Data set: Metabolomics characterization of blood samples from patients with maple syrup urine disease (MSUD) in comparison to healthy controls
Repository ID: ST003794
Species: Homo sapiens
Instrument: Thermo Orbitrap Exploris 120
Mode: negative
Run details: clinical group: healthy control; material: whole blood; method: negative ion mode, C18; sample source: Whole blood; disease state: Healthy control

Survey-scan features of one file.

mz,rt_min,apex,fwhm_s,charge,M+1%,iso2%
721.3990,3.50,1.3e5,4,2,52,-
786.5642,3.50,1.2e5,8,1,54,-
223.0283,3.50,1.3e5,11,-,-,-
755.4846,3.50,7.8e4,6,-,-,-
806.6234,3.50,7.0e4,12,-,-,-
171.0663,3.50,5.2e4,9,-,-,-
287.9943,3.51,3.6e5,84,1,13,-
832.5143,3.51,1.2e5,5,-,-,-
273.9788,3.51,1.0e5,17,-,-,-
168.0302,3.51,5.5e4,12,-,-,-
255.2412,3.51,5.2e4,4,-,-,-
142.0203,3.52,2.5e5,46,-,-,-
790.5954,3.52,7.7e4,9,-,-,-
650.5730,3.52,5.3e4,8,-,-,-
337.2362,3.52,1.3e5,18,-,-,-
792.5551,3.53,6.7e5,6,1,50,-
239.0597,3.53,2.4e5,12,-,-,-
137.0357,3.53,1.4e5,25,-,-,-
221.9580,3.53,6.9e4,36,-,-,-
762.5446,3.53,6.8e4,8,-,-,-
806.5873,3.53,5.9e4,11,-,-,-
779.5660,3.53,5.3e4,8,-,-,-
121.0295,3.53,9.1e4,31,-,-,-
365.3425,3.54,4.6e5,5,1,31,-
804.6123,3.54,3.8e5,9,1,57,-
716.5242,3.54,1.4e5,7,-,-,-
856.6062,3.54,7.9e4,8,-,-,-
822.5654,3.54,6.7e4,5,-,-,-
561.4891,3.54,6.1e4,9,-,-,-
706.6359,3.54,3.2e5,13,1,53,-
768.5453,3.54,3.0e5,5,-,-,-
540.4634,3.54,7.0e4,5,-,-,-
627.5322,3.54,6.5e4,8,-,-,-
647.4660,3.54,5.5e4,5,-,-,-
255.2416,3.54,5.1e4,4,-,-,-
131.9475,3.54,5.3e4,2,-,-,-
846.6221,3.55,5.7e4,5,-,-,-
886.6162,3.55,5.5e4,5,-,-,-
236.9771,3.55,5.2e4,21,-,-,-
725.5326,3.55,3.4e5,6,-,-,-
85.1715,3.55,8.8e4,5,-,-,-
806.5320,3.55,6.6e4,6,-,-,-
736.4940,3.55,6.1e4,8,-,-,-
823.6158,3.55,5.5e4,13,-,-,-
797.5535,3.55,5.4e4,5,-,-,-
112.9856,3.56,2.1e5,65,-,-,-
692.6203,3.56,1.4e5,11,-,-,-
848.5425,3.56,8.9e4,6,1,52,-
769.5475,3.56,8.1e4,3,-,-,-
728.5240,3.56,5.7e4,7,-,-,-
240.0593,3.56,5.0e4,10,-,-,-
724.5294,3.57,7.1e5,6,-,-,-
339.3268,3.57,6.9e5,4,1,26,-
699.4972,3.57,4.5e5,8,1,43,10
796.5498,3.57,9.6e4,5,-,-,-
391.3583,3.57,8.7e4,6,-,-,-
728.5614,3.57,7.9e4,5,-,-,-
100.9349,3.57,7.0e4,2,-,-,-
742.5400,3.57,7.0e4,4,-,-,-
690.6044,3.57,6.5e4,9,1,58,-
171.0276,3.57,6.3e4,18,-,-,-
844.5694,3.57,6.1e4,3,-,-,-
830.5921,3.57,5.5e5,5,1,52,-
709.6105,3.57,2.0e5,9,1,51,-
704.6203,3.57,1.8e5,8,1,47,-
736.5286,3.57,1.8e5,5,-,-,-
707.5948,3.57,1.2e5,8,-,-,-
435.3149,3.57,9.0e4,13,-,-,-
845.6091,3.57,6.7e4,9,-,-,-
408.2787,3.57,6.6e4,6,-,-,-
461.3336,3.57,5.3e4,19,-,-,-
883.5343,3.58,4.0e5,4,1,57,17
693.6234,3.58,7.4e4,12,-,-,-
345.2822,3.58,6.5e4,9,-,-,-
812.9703,3.58,5.9e4,7,2,118,-
829.5355,3.58,5.7e4,6,-,-,-
181.0718,3.58,5.7e4,20,-,-,-
885.6697,3.58,5.6e4,5,-,-,-
822.6139,3.58,8.3e4,11,-,-,-
624.5576,3.58,7.8e4,7,1,57,-
173.0455,3.58,6.6e4,10,-,-,-
794.5105,3.58,6.3e4,3,-,-,-
698.5132,3.59,1.7e5,5,1,42,-
778.5959,3.59,8.6e4,6,-,-,-
702.5083,3.59,7.2e4,4,-,-,-
865.5796,3.59,1.4e5,4,1,25,-
850.5605,3.59,5.8e4,4,-,-,-
116.9209,3.59,5.5e4,17,-,-,-
596.5263,3.59,1.1e5,5,-,-,-
161.0627,3.60,1.6e5,12,-,-,-
144.9235,3.60,7.0e4,6,-,-,-
508.3497,3.60,6.4e4,16,-,-,-
388.2925,3.60,5.7e4,4,-,-,-
864.5760,3.60,2.2e5,4,-,-,-
599.5008,3.60,1.1e5,4,1,32,-
708.5980,3.60,6.0e4,10,-,-,-
389.2896,3.61,1.2e5,6,1,29,-
668.4566,3.61,5.0e4,4,-,-,-
115.9207,3.61,4.8e5,21,-,-,-
174.0020,3.61,1.6e5,4,-,-,-
143.9914,3.61,1.2e5,16,-,-,-
719.5347,3.61,9.7e4,4,-,-,-
361.2576,3.61,7.6e4,4,-,-,-
114.0244,3.61,6.0e4,10,-,-,-
165.0382,3.62,1.6e5,2,-,-,-
860.5436,3.62,1.2e5,4,1,59,-
177.0383,3.62,1.1e5,4,-,-,-
202.0384,3.62,6.9e5,1,1,5,7
133.0314,3.62,2.9e5,4,-,-,-
205.0140,3.62,1.5e5,3,-,-,-
123.9021,3.62,1.1e5,19,-,-,-
176.0419,3.62,6.6e4,4,-,-,-
353.3425,3.62,5.7e4,5,-,-,-
115.0208,3.63,2.4e5,5,-,-,-
151.0227,3.63,1.6e5,4,-,-,-
179.0147,3.63,1.1e5,5,-,-,-
204.0176,3.63,9.5e4,3,-,-,-
147.9465,3.63,8.1e4,8,-,-,-
132.0350,3.63,7.4e4,4,-,-,-
191.0345,3.63,5.7e4,1,-,-,-
99.9257,3.63,5.2e4,12,-,-,-
174.9512,3.63,5.2e5,9,-,-,-
161.9136,3.63,2.5e5,4,-,-,-
247.0417,3.63,2.2e5,3,-,-,-
216.0540,3.63,1.3e5,3,-,-,-
164.0419,3.63,9.0e4,2,-,-,-
156.9447,3.63,9.0e4,4,-,-,-
158.0122,3.63,7.2e4,4,-,-,-
119.0329,3.63,4.3e5,5,-,-,-
275.0574,3.63,2.3e5,4,-,-,-
195.0268,3.63,2.2e5,4,-,-,-
118.0365,3.63,2.0e5,5,-,-,-
178.0183,3.63,9.0e4,3,-,-,-
215.0420,3.63,6.0e4,3,-,-,-
161.9357,3.64,2.7e5,10,1,17,-
277.0500,3.64,2.6e5,4,-,-,-
246.0453,3.64,2.3e5,3,-,-,-
173.9548,3.64,1.1e5,5,-,-,-
193.0340,3.64,8.5e4,4,-,-,-
150.0263,3.64,8.5e4,3,-,-,-
245.0489,3.64,7.8e4,3,-,-,-
114.9493,3.64,6.5e4,5,-,-,-
191.0345,3.64,6.4e4,1,-,-,-
321.0571,3.64,6.0e4,3,-,-,-
205.9424,3.64,5.5e4,4,-,-,-
190.0380,3.64,5.2e4,2,-,-,-
306.0452,3.64,5.7e5,3,-,-,-
260.0454,3.64,5.0e5,3,-,-,-
216.0384,3.64,4.4e5,4,-,-,-
276.0538,3.64,4.3e5,3,-,-,-
305.0488,3.64,4.2e5,3,-,-,-
307.0415,3.64,3.0e5,3,-,-,-
177.0555,3.64,2.7e5,4,-,-,-
191.0711,3.64,2.5e5,4,-,-,-
201.0421,3.64,2.3e5,4,-,-,-
194.0304,3.64,2.1e5,4,-,-,-
142.9249,3.64,1.7e5,18,-,-,-
304.0524,3.64,1.6e5,3,-,-,-
319.0645,3.64,1.0e5,2,-,-,-
259.0491,3.64,1.0e5,2,-,-,-
244.9545,3.64,9.1e4,4,-,-,-
204.0540,3.64,8.6e4,4,-,-,-
189.0191,3.64,8.0e4,3,-,-,-
158.0486,3.64,7.0e4,4,-,-,-
152.9863,3.64,6.4e4,5,-,-,-
204.9425,3.65,4.3e5,23,-,-,-
190.0748,3.65,2.0e5,3,-,-,-
176.0198,3.65,1.6e5,4,1,16,-
145.0293,3.65,1.4e5,10,-,-,-
320.0608,3.65,1.2e5,3,-,-,-
164.0420,3.65,1.1e5,4,-,-,-
193.0309,3.65,1.1e5,5,-,-,-
114.9363,3.65,9.0e4,5,-,-,-
220.0353,3.65,8.3e4,3,-,-,-
188.0227,3.65,6.5e4,4,-,-,-
243.9581,3.65,5.9e4,4,-,-,-
288.0345,3.65,5.6e4,3,-,-,-
221.0232,3.65,4.8e5,4,-,-,-
176.0591,3.65,1.9e5,4,-,-,-
264.0338,3.65,1.5e5,4,1,27,-
205.0504,3.65,1.2e5,4,-,-,-
192.0347,3.65,1.0e5,5,-,-,-
265.0301,3.65,1.0e5,3,-,-,-
144.0330,3.65,9.7e4,4,-,-,-
238.0374,3.65,8.8e4,3,-,-,-
274.0611,3.65,8.6e4,4,-,-,-
121.0312,3.65,7.2e4,5,-,-,-
107.0215,3.65,6.8e4,6,-,-,-
551.2953,3.65,6.4e4,3,-,-,-
264.0425,3.65,6.3e4,3,-,-,-
559.7943,3.65,5.4e4,3,-,-,-
220.0268,3.66,5.8e5,4,1,12,-
233.0430,3.66,4.0e5,6,-,-,-
103.0245,3.66,3.0e5,6,-,-,-
203.9461,3.66,2.4e5,21,-,-,-
524.2996,3.66,2.1e5,4,1,24,-
165.0384,3.66,2.0e5,6,-,-,-
306.0766,3.66,1.2e5,4,-,-,-
234.0424,3.66,1.0e5,5,-,-,-
595.3033,3.66,9.5e4,4,2,67,-
282.8557,3.66,9.4e4,2,-,-,-
235.0387,3.66,9.2e4,4,-,-,-
230.0541,3.66,7.9e4,6,-,-,-
87.0088,3.66,7.6e4,5,-,-,-
153.0155,3.66,7.5e4,6,-,-,-
276.8475,3.66,7.2e4,3,-,-,-
618.7988,3.66,7.0e4,3,2,88,-
598.2905,3.66,6.6e4,3,2,50,-
230.9389,3.66,5.3e4,3,-,-,-
182.9969,3.66,5.2e4,4,-,-,-
232.0467,3.66,5.5e5,6,-,-,-
589.2851,3.66,1.8e5,4,2,66,-
117.0194,3.66,1.6e5,5,-,-,-
177.0163,3.66,1.6e5,5,-,-,-
609.2475,3.66,1.4e5,2,2,82,-
208.0461,3.66,6.5e4,5,-,-,-
364.8586,3.66,5.9e4,2,-,-,-
567.2902,3.66,5.4e4,4,2,80,-
545.2770,3.66,5.3e4,4,-,-,-
610.2903,3.66,5.1e4,3,1,59,-
581.2876,3.67,4.7e5,4,2,68,-
260.8736,3.67,3.3e5,4,-,-,-
151.0199,3.67,1.4e5,7,-,-,-
506.2469,3.67,8.9e4,4,1,28,-
610.2462,3.67,8.4e4,2,-,-,-
559.2926,3.67,8.2e4,4,1,44,-
456.2390,3.67,7.3e4,4,2,40,-
593.2876,3.67,6.3e4,4,2,59,-
132.0302,3.67,6.0e4,4,-,-,-
573.2900,3.67,5.5e4,4,2,83,-
112.9373,3.67,5.1e4,2,-,-,-
482.2546,3.67,3.7e5,4,2,48,-
231.0504,3.67,2.6e5,6,-,-,-
380.2572,3.67,1.7e5,5,1,24,-
358.8410,3.67,1.3e5,2,-,-,-
597.2827,3.67,8.8e4,4,2,55,-
206.0504,3.67,8.0e4,6,-,-,-
498.2494,3.67,6.9e4,5,-,-,-
178.0184,3.67,6.4e4,2,-,-,-
603.3009,3.67,6.2e4,4,-,-,-
342.8766,3.67,6.1e4,4,-,-,-
209.0425,3.67,5.9e4,7,-,-,-
514.2444,3.67,5.9e4,4,-,-,-
246.0623,3.67,5.8e4,7,-,-,-
492.2200,3.67,5.6e4,3,-,-,-
378.2415,3.68,3.8e5,4,1,21,-
150.0235,3.68,9.9e4,8,-,-,-
380.8230,3.68,9.3e4,2,-,-,-
165.0194,3.68,7.6e4,7,-,-,-
402.8049,3.68,6.1e4,3,-,-,-
216.9094,3.68,2.1e5,2,-,-,-
194.9275,3.68,1.2e5,2,-,-,-
594.2955,3.68,8.1e4,4,-,-,-
147.0299,3.68,7.9e4,5,-,-,-
468.2389,3.68,6.9e4,4,2,60,-
196.8854,3.68,6.4e4,3,-,-,-
243.0874,3.68,6.1e4,2,-,-,-
174.0242,3.68,7.2e5,6,-,-,-
514.6732,3.68,8.6e4,4,2,60,-
181.9377,3.68,7.1e4,4,-,-,-
121.0314,3.68,6.8e4,3,-,-,-
515.6814,3.68,6.4e4,4,2,53,-
152.0192,3.68,5.7e4,5,-,-,-
470.2547,3.68,5.2e4,4,2,49,-
173.0279,3.69,2.5e5,6,-,-,-
200.9451,3.69,1.7e5,4,-,-,-
282.9483,3.69,1.3e5,4,-,-,-
103.0037,3.69,9.2e4,7,-,-,-
175.0206,3.69,7.4e5,6,-,-,-
218.0141,3.69,4.0e5,5,-,-,-
219.0104,3.69,3.6e5,5,-,-,-
187.0436,3.69,1.0e5,5,-,-,-
298.9222,3.69,5.1e4,4,-,-,-
188.0399,3.70,2.7e5,6,1,21,-
217.0177,3.70,1.3e5,5,-,-,-
262.0210,3.70,9.4e4,5,-,-,-
263.0174,3.70,8.8e4,4,-,-,-
133.0142,3.70,5.7e4,6,-,-,-
189.0362,3.70,2.7e5,6,-,-,-
522.2380,3.70,8.6e4,4,2,46,-
318.8582,3.70,8.4e4,3,-,-,-
207.0468,3.70,7.2e4,6,-,-,-
233.0261,3.71,9.3e4,6,-,-,-
202.9984,3.71,7.3e5,5,-,-,-
246.0089,3.71,1.5e5,5,-,-,-
247.0053,3.71,1.5e5,4,-,-,-
232.0297,3.71,9.7e4,6,-,-,-
216.0177,3.71,9.5e4,5,-,-,-
177.0020,3.71,8.3e4,4,-,-,-
245.0126,3.71,6.2e4,5,-,-,-
290.0160,3.71,5.4e4,4,-,-,-
88.9880,3.72,4.4e5,6,-,-,-
203.9976,3.72,7.1e4,6,-,-,-
201.0057,3.72,1.3e5,5,-,-,-
219.0302,3.72,5.8e4,2,-,-,-
202.0020,3.72,5.0e5,5,-,-,-
217.0140,3.72,1.3e5,5,-,-,-
131.0136,3.73,2.2e5,12,-,-,-
204.9940,3.73,9.4e4,6,-,-,-
230.8695,3.74,9.1e4,10,-,-,-
144.0330,3.74,6.4e4,7,-,-,-
130.0172,3.75,1.6e5,12,-,-,-
223.0200,3.75,9.1e4,33,-,-,-
218.9933,3.76,3.9e5,8,-,-,-
200.8589,3.76,2.5e5,12,-,-,-
163.0398,3.76,2.3e5,7,-,-,-
162.0435,3.76,1.5e5,7,-,-,-
233.0089,3.76,1.1e5,6,-,-,-
217.0005,3.76,6.2e4,6,-,-,-
113.0220,3.76,5.6e4,11,-,-,-
232.0126,3.77,7.5e4,6,-,-,-
96.9696,3.77,6.2e4,10,-,-,-
116.9286,3.78,5.0e5,5,-,-,-
217.9969,3.78,2.7e5,8,-,-,-
246.9812,3.78,7.5e4,14,-,-,-
345.0156,3.78,6.0e4,14,-,-,-
149.0242,3.79,1.6e5,8,-,-,-
143.9915,3.79,1.2e5,17,-,-,-
148.0278,3.79,1.2e5,8,-,-,-
387.0263,3.79,6.7e4,12,-,-,-
263.0126,3.79,5.6e4,14,-,-,-
305.0232,3.79,1.1e5,13,-,-,-
99.0064,3.79,7.0e4,29,-,-,-
204.8997,3.80,5.4e4,19,-,-,-
80.9168,3.81,6.6e5,2,-,-,-
158.9392,3.81,3.4e5,13,-,-,-
116.9286,3.82,6.7e5,3,-,-,-
80.9168,3.84,6.9e5,1,-,-,-
100.9336,3.84,5.4e5,23,-,-,-
206.9004,3.84,7.4e4,10,-,-,-
80.9168,3.86,6.9e5,3,-,-,-
166.9937,3.86,1.6e5,5,-,-,-
80.9168,3.91,6.8e5,2,-,-,-
93.0207,3.91,2.1e5,5,-,-,-
160.0377,3.91,2.0e5,2,-,-,-
66.0098,3.91,1.7e5,4,-,-,-
206.9004,3.91,6.2e4,9,-,-,-
78.9189,3.92,6.4e5,3,-,-,-
162.8935,3.93,2.5e5,9,-,-,-
93.0207,3.93,2.1e5,2,-,-,-
161.8941,3.93,8.6e4,8,-,-,-
80.9168,3.94,6.6e5,1,-,-,-
216.8538,3.96,3.6e5,18,-,-,-
66.0098,3.97,1.7e5,1,-,-,-
78.9189,3.98,6.6e5,2,-,-,-
160.0378,3.98,1.8e5,4,-,-,-
162.8935,3.98,3.0e5,2,-,-,-
78.9189,4.00,6.3e5,2,-,-,-
93.0207,4.00,2.0e5,3,-,-,-
158.8932,4.00,1.2e5,10,-,-,-
159.9392,4.00,3.1e5,3,-,-,-
117.9287,4.00,1.2e5,13,-,-,-
204.9040,4.00,6.4e4,27,-,-,-
162.8935,4.01,2.8e5,1,-,-,-
156.8949,4.01,1.8e5,25,-,-,-
127.0013,4.02,2.5e5,4,-,-,-
93.0207,4.02,2.1e5,2,-,-,-
66.0098,4.02,1.5e5,2,-,-,-
166.9937,4.03,1.5e5,2,-,-,-
164.8955,4.03,1.2e5,26,-,-,-
160.0378,4.03,1.9e5,3,-,-,-
161.0456,4.03,1.1e5,4,-,-,-
80.9168,4.04,6.7e5,3,-,-,-
160.8928,4.04,2.1e5,28,-,-,-
159.8939,4.04,2.0e5,29,-,-,-
240.8708,4.05,5.4e4,24,-,-,-
162.8935,4.05,3.0e5,5,-,-,-
160.0378,4.05,1.9e5,4,-,-,-
66.0098,4.05,1.6e5,4,-,-,-
166.9937,4.07,1.4e5,3,-,-,-
134.8947,4.07,3.1e5,8,-,-,-
158.8932,4.07,1.1e5,4,-,-,-
161.8941,4.08,1.3e5,14,-,-,-
117.9287,4.08,1.2e5,2,-,-,-
93.0207,4.09,2.1e5,3,-,-,-
127.0013,4.10,2.3e5,1,-,-,-
136.8917,4.10,1.1e5,47,-,-,-
80.9168,4.11,7.1e5,2,-,-,-
78.9189,4.11,6.7e5,6,-,-,-
159.9392,4.11,3.0e5,3,-,-,-
66.0098,4.11,1.7e5,3,-,-,-
158.8932,4.11,1.1e5,1,-,-,-
235.9737,4.12,4.1e5,11,-,-,-
127.0013,4.12,2.3e5,2,-,-,-
117.9287,4.12,1.4e5,3,-,-,-
80.9168,4.13,6.8e5,2,-,-,-
160.0378,4.13,1.9e5,2,-,-,-
159.9392,4.14,2.8e5,2,-,-,-
235.9737,4.15,4.7e5,2,-,-,-
127.0013,4.15,2.2e5,1,-,-,-
89.0244,4.15,3.7e5,2,-,-,-
80.9168,4.16,7.0e5,2,-,-,-
161.0456,4.16,1.2e5,2,-,-,-
89.0244,4.17,3.5e5,1,-,-,-
234.9759,4.18,4.4e5,9,-,-,-
127.0013,4.18,2.2e5,2,-,-,-
161.0455,4.18,1.0e5,1,-,-,-
141.0170,4.18,7.5e5,4,-,-,-
117.9287,4.18,1.4e5,3,-,-,-
166.9937,4.18,1.4e5,6,-,-,-
